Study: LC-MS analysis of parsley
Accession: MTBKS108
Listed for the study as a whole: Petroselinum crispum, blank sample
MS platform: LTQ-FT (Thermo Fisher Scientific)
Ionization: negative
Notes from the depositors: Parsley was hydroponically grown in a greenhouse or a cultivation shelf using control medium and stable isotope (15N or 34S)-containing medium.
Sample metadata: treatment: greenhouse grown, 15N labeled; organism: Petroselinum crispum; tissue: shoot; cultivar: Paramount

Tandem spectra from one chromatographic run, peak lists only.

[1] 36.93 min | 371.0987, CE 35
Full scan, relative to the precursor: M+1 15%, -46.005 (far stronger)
++++ [> 70 %]: m/z 325.052
+++ [30–70 %]: m/z 167.108; 163.157; 227.201

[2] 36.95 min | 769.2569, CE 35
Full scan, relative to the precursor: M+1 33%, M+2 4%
++++ [> 70 %]: m/z 751.141; 325.053
+++ [30–70 %]: m/z 653.286; 443.288; 593.403
++ [10–30 %]: m/z 310.785; 363.013; 665.296; 519.334; 649.416; 725.721; 433.254; 631.631; 570.916; 625.414
+ [≤ 10 %]: m/z 431.527; 491.427; 538.223; 689.382; 592.784; 339.050; 623.158

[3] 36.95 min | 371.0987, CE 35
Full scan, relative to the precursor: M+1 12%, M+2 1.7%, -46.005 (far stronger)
++++ [> 70 %]: m/z 343.175; 167.012
+++ [30–70 %]: m/z 309.227; 107.885; 325.275; 295.236
++ [10–30 %]: m/z 191.119

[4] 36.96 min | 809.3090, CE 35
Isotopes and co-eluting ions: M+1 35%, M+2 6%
++++ [> 70 %]: m/z 792.112
+++ [30–70 %]: m/z 325.132; 435.412; 396.836; 788.161; 484.172
++ [10–30 %]: m/z 325.986; 582.140; 791.402; 362.240; 774.150; 312.081; 688.530; 460.806; 792.718

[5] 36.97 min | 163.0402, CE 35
++++ [> 70 %]: m/z 118.977

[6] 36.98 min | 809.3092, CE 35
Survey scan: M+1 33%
++++ [> 70 %]: m/z 483.188
+++ [30–70 %]: m/z 792.365; 511.592; 691.355; 739.823; 766.292; 484.213
++ [10–30 %]: m/z 772.266; 327.367; 536.869; 746.144; 325.389; 326.030; 545.175; 694.123; 712.885; 779.485; 672.266; 607.524

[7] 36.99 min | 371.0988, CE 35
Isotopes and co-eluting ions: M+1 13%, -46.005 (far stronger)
++++ [> 70 %]: m/z 209.113; 167.101
+++ [30–70 %]: m/z 313.239; 202.886; 218.833; 165.092
++ [10–30 %]: m/z 117.141

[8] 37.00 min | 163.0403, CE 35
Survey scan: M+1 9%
++++ [> 70 %]: m/z 118.939

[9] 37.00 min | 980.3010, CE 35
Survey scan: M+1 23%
++++ [> 70 %]: m/z 859.938; 962.604; 516.335

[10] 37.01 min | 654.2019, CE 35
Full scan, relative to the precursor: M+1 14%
++++ [> 70 %]: m/z 327.090; 326.228
+++ [30–70 %]: m/z 325.174; 636.046; 478.454; 328.135
++ [10–30 %]: m/z 492.305; 508.973; 491.591
+ [≤ 10 %]: m/z 477.412; 606.943; 209.138; 594.376; 460.303; 537.833; 372.398

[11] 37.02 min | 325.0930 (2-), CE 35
++++ [> 70 %]: m/z 162.967
+ [≤ 10 %]: m/z 119.008

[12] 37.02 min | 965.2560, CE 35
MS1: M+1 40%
++++ [> 70 %]: m/z 476.794
+++ [30–70 %]: m/z 719.407
++ [10–30 %]: m/z 789.635

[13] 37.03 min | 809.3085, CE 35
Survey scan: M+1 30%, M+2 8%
++++ [> 70 %]: m/z 484.430
+++ [30–70 %]: m/z 604.474; 765.835
++ [10–30 %]: m/z 795.060; 325.178; 723.325; 792.464; 764.556; 796.256; 543.194; 582.597; 393.216; 630.418; 773.434; 692.136; 746.370
+ [≤ 10 %]: m/z 610.157; 533.214; 616.317; 724.448; 703.597; 375.253

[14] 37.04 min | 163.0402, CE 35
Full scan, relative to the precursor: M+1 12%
++++ [> 70 %]: m/z 119.011

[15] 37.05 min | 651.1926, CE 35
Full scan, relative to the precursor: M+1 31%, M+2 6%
++++ [> 70 %]: m/z 325.086

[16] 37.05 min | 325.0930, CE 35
++++ [> 70 %]: m/z 163.003
+ [≤ 10 %]: m/z 119.043

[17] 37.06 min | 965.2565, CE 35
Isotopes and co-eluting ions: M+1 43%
++++ [> 70 %]: m/z 477.173; 946.336
+++ [30–70 %]: m/z 639.115
++ [10–30 %]: m/z 929.665; 803.566; 441.401

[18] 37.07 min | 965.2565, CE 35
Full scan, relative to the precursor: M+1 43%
++++ [> 70 %]: m/z 640.132; 478.179; 477.261
+++ [30–70 %]: m/z 639.107
++ [10–30 %]: m/z 773.392; 868.396
+ [≤ 10 %]: m/z 815.358; 339.164; 947.543; 786.131; 519.312; 479.220; 745.855; 520.261; 551.364; 325.171; 834.358

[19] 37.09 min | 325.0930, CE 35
++++ [> 70 %]: m/z 162.951
+ [≤ 10 %]: m/z 118.958

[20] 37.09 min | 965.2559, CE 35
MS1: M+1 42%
++++ [> 70 %]: m/z 477.353
+++ [30–70 %]: m/z 519.311; 771.140
++ [10–30 %]: m/z 638.829; 857.527; 639.562; 785.148; 803.122; 875.505; 611.100; 315.288; 523.306; 641.602
+ [≤ 10 %]: m/z 695.025; 947.476

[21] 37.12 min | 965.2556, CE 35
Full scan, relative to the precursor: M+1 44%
++++ [> 70 %]: m/z 640.216
+++ [30–70 %]: m/z 639.170; 478.295
++ [10–30 %]: m/z 477.307
+ [≤ 10 %]: m/z 790.450; 948.644; 624.020; 844.207; 520.139; 643.810; 653.370; 888.639; 945.875; 803.591

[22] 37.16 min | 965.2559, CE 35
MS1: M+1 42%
++++ [> 70 %]: m/z 640.106
++ [10–30 %]: m/z 478.204; 948.356; 690.284; 930.180; 477.352; 357.137; 299.294; 438.869; 638.856; 632.363
+ [≤ 10 %]: m/z 339.127; 789.503; 654.999; 878.103; 803.936

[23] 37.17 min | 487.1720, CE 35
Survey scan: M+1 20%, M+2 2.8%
++++ [> 70 %]: m/z 307.118; 191.065
+++ [30–70 %]: m/z 205.161; 469.101
++ [10–30 %]: m/z 325.180; 163.096; 221.160; 306.353
+ [≤ 10 %]: m/z 459.269; 190.121; 177.063; 162.084; 231.078; 161.044; 279.127; 148.128

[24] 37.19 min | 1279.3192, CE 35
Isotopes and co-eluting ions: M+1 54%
++++ [> 70 %]: m/z 931.409
+++ [30–70 %]: m/z 1183.608
++ [10–30 %]: m/z 1097.160; 872.533; 953.809; 727.448

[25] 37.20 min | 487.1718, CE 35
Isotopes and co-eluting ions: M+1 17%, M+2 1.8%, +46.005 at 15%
++++ [> 70 %]: m/z 307.173; 190.989
+++ [30–70 %]: m/z 205.043
++ [10–30 %]: m/z 469.249; 325.116; 163.126; 221.051
+ [≤ 10 %]: m/z 459.224; 306.305; 177.022; 162.019; 160.987; 148.043; 279.103; 231.150

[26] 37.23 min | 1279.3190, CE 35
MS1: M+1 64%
++++ [> 70 %]: m/z 931.269
++ [10–30 %]: m/z 1258.150; 1075.204; 726.214; 507.309; 727.621; 1261.287

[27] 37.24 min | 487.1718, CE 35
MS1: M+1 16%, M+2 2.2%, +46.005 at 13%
++++ [> 70 %]: m/z 307.133; 191.026
+++ [30–70 %]: m/z 205.090
++ [10–30 %]: m/z 469.267; 325.194; 163.134; 177.096; 221.061
+ [≤ 10 %]: m/z 459.360; 160.972; 279.146; 148.095; 162.031

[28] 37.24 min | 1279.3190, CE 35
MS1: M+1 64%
++++ [> 70 %]: m/z 931.208; 1077.572
+++ [30–70 %]: m/z 932.420; 507.365; 1257.977; 575.330
++ [10–30 %]: m/z 913.210; 1115.622

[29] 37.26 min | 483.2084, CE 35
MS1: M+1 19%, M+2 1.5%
++++ [> 70 %]: m/z 307.184; 423.284
+++ [30–70 %]: m/z 465.347; 464.345; 174.968
++ [10–30 %]: m/z 447.310; 403.283; 437.281; 160.985; 351.322; 365.215; 156.911; 421.308
+ [≤ 10 %]: m/z 347.163; 337.104; 158.945; 303.135; 173.175; 439.324; 393.427; 392.795; 335.290

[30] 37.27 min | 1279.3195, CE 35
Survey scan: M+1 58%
++++ [> 70 %]: m/z 931.331; 727.206
+++ [30–70 %]: m/z 1040.475; 949.339; 1202.462
++ [10–30 %]: m/z 557.300; 505.380; 1241.545; 948.321; 909.376; 857.386; 506.979; 646.122; 1177.603

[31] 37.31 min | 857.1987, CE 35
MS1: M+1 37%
++++ [> 70 %]: m/z 813.129
++ [10–30 %]: m/z 609.222

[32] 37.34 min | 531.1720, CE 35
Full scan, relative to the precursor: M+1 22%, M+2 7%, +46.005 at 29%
++++ [> 70 %]: m/z 487.162
+++ [30–70 %]: m/z 473.191
++ [10–30 %]: m/z 431.249; 513.114; 413.180
+ [≤ 10 %]: m/z 485.206

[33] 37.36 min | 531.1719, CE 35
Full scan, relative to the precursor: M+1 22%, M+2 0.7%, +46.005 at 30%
++++ [> 70 %]: m/z 487.133
+++ [30–70 %]: m/z 473.098
++ [10–30 %]: m/z 431.152; 413.201; 512.990

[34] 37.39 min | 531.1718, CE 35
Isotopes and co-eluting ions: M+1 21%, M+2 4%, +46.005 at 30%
++++ [> 70 %]: m/z 487.064
++ [10–30 %]: m/z 473.089; 513.100; 431.203; 413.174

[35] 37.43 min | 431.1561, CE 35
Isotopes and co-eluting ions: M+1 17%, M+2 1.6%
++++ [> 70 %]: m/z 137.042
++ [10–30 %]: m/z 299.106
+ [≤ 10 %]: m/z 387.247; 179.059; 293.249; 315.070; 269.315; 191.073

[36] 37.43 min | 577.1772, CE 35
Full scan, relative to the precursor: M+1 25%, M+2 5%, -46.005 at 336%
++++ [> 70 %]: m/z 559.204; 547.054; 531.316; 457.281
+++ [30–70 %]: m/z 516.992; 532.992; 529.570; 456.266; 455.216
++ [10–30 %]: m/z 430.453; 530.445; 528.488; 247.126; 558.080; 445.278; 515.771; 431.494; 443.189; 415.220; 439.265; 327.193; 469.198

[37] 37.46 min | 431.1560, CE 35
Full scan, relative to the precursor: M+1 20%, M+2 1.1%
++++ [> 70 %]: m/z 137.014
++ [10–30 %]: m/z 299.093
+ [≤ 10 %]: m/z 311.152; 179.050; 293.105; 161.029; 281.112; 387.103; 165.038; 371.076

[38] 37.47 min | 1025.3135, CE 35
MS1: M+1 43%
++++ [> 70 %]: m/z 893.339; 497.251
+++ [30–70 %]: m/z 950.450; 521.385; 863.309
++ [10–30 %]: m/z 749.567; 617.326; 624.082

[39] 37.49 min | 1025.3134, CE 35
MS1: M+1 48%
++++ [> 70 %]: m/z 675.745
+++ [30–70 %]: m/z 725.169
++ [10–30 %]: m/z 617.433; 713.647; 715.102

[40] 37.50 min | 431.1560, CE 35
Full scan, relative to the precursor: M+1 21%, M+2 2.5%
++++ [> 70 %]: m/z 136.975
++ [10–30 %]: m/z 299.337
+ [≤ 10 %]: m/z 387.221; 191.087; 298.730; 269.212; 179.028; 293.188; 281.067; 209.048; 310.990; 317.290

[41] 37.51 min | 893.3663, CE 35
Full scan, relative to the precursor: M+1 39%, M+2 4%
++++ [> 70 %]: m/z 431.019; 531.087
+++ [30–70 %]: m/z 487.161; 430.338; 875.409; 832.561; 413.172; 461.165
++ [10–30 %]: m/z 771.575; 527.056; 717.632; 489.242; 769.970; 557.127; 469.315; 361.084; 759.388; 473.322; 459.172; 752.962; 551.299; 511.437

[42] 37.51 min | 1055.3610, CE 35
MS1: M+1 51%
++++ [> 70 %]: m/z 1037.329
++ [10–30 %]: m/z 863.298; 482.932

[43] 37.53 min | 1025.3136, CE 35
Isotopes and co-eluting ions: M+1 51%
++++ [> 70 %]: m/z 526.996
+++ [30–70 %]: m/z 538.924
++ [10–30 %]: m/z 1007.650; 669.273; 616.998; 891.321

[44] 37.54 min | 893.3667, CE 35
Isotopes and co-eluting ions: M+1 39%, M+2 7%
++++ [> 70 %]: m/z 431.095; 875.408
+++ [30–70 %]: m/z 487.060; 386.915; 874.407; 361.298; 430.360; 531.169; 848.381
++ [10–30 %]: m/z 849.352; 436.097; 771.375; 461.168; 770.320; 360.287; 803.008; 459.442; 645.986; 761.522; 813.287
+ [≤ 10 %]: m/z 389.219; 729.288

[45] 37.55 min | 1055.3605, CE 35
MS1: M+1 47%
++++ [> 70 %]: m/z 1023.496; 1000.631; 507.118; 363.046
+++ [30–70 %]: m/z 731.562

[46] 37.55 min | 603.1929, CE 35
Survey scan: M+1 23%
++++ [> 70 %]: m/z 431.165
++ [10–30 %]: m/z 585.261; 413.220

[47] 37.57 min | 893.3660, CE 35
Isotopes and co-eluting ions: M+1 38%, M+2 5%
++++ [> 70 %]: m/z 875.276; 430.945
+++ [30–70 %]: m/z 487.183; 361.264; 461.116; 807.499
++ [10–30 %]: m/z 681.452; 387.088; 849.336; 651.565; 771.105; 372.226; 530.904; 661.402; 756.282; 873.447; 429.497; 782.632; 584.270; 741.392; 723.631
+ [≤ 10 %]: m/z 813.305

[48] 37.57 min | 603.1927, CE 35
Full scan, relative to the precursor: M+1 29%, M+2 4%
++++ [> 70 %]: m/z 431.193
++ [10–30 %]: m/z 585.217; 413.250
+ [≤ 10 %]: m/z 465.251

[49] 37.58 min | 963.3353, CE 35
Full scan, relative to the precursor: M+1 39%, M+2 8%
++++ [> 70 %]: m/z 801.321
+++ [30–70 %]: m/z 486.971
++ [10–30 %]: m/z 931.115; 542.818; 945.366; 545.014

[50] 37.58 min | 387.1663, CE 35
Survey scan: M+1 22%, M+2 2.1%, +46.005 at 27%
++++ [> 70 %]: m/z 163.097; 327.128
+++ [30–70 %]: m/z 345.246
++ [10–30 %]: m/z 372.195; 182.984; 165.079; 283.178; 343.334; 368.903; 143.152; 325.381

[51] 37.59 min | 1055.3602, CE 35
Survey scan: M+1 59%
++++ [> 70 %]: m/z 617.011; 776.439
+++ [30–70 %]: m/z 1037.453; 619.666

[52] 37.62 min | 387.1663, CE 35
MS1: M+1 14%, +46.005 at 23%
++++ [> 70 %]: m/z 163.002
+++ [30–70 %]: m/z 225.062; 345.121; 369.050; 327.096; 256.935; 372.247
++ [10–30 %]: m/z 183.083; 297.281; 359.257; 112.876; 267.120; 278.984; 341.165; 343.275; 164.994; 195.153
+ [≤ 10 %]: m/z 351.418; 136.925; 315.268; 357.182; 253.168

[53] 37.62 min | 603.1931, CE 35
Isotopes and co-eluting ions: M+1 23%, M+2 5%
++++ [> 70 %]: m/z 431.248
++ [10–30 %]: m/z 413.249; 585.130

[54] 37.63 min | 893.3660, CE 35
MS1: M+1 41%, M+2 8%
++++ [> 70 %]: m/z 692.338; 764.370; 863.379
+++ [30–70 %]: m/z 477.900; 564.123; 850.341; 486.744; 431.673; 804.163; 728.188; 876.324; 878.173
++ [10–30 %]: m/z 858.241; 732.521; 808.150; 384.681; 438.274; 531.255; 736.234; 689.506; 273.045; 624.369

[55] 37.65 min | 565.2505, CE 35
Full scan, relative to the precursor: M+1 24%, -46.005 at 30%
++++ [> 70 %]: m/z 519.324
+ [≤ 10 %]: m/z 402.230; 547.135

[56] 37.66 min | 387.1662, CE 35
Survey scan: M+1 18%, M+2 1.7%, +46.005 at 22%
++++ [> 70 %]: m/z 163.089; 327.219
++ [10–30 %]: m/z 183.173; 369.188; 222.973; 343.225; 329.196; 372.268; 297.048; 345.068
+ [≤ 10 %]: m/z 351.408; 255.132; 367.088; 311.059; 325.196; 303.002; 205.068; 359.351; 314.208; 289.048; 220.826; 121.080

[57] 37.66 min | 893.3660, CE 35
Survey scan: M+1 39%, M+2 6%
++++ [> 70 %]: m/z 876.032; 462.283
+++ [30–70 %]: m/z 808.218; 379.993; 430.867; 368.322; 871.719; 585.385; 705.907
++ [10–30 %]: m/z 478.230; 762.498; 618.510; 541.115; 485.959; 664.054; 772.229; 727.634
+ [≤ 10 %]: m/z 386.157; 864.072

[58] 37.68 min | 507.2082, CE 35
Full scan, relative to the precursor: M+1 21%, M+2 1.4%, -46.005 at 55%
++++ [> 70 %]: m/z 461.174

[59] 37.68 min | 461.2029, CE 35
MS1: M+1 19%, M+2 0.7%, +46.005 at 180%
++++ [> 70 %]: m/z 293.165
++ [10–30 %]: m/z 233.135; 191.063; 148.992; 443.074
+ [≤ 10 %]: m/z 160.941

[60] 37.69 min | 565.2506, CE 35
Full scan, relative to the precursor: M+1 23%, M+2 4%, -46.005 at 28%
++++ [> 70 %]: m/z 519.281
+ [≤ 10 %]: m/z 402.238

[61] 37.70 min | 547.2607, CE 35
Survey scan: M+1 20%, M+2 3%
++++ [> 70 %]: m/z 501.162
+++ [30–70 %]: m/z 529.274
++ [10–30 %]: m/z 457.083; 503.277
+ [≤ 10 %]: m/z 209.160; 371.292; 385.098; 461.332; 502.169; 487.203; 528.121; 419.297; 415.114; 449.311; 485.147; 276.201

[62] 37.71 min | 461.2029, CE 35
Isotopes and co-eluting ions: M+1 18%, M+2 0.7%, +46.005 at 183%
++++ [> 70 %]: m/z 293.109
+++ [30–70 %]: m/z 233.035
++ [10–30 %]: m/z 148.960; 191.047; 443.258
+ [≤ 10 %]: m/z 160.890; 329.164

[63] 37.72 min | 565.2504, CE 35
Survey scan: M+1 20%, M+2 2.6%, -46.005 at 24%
++++ [> 70 %]: m/z 519.212
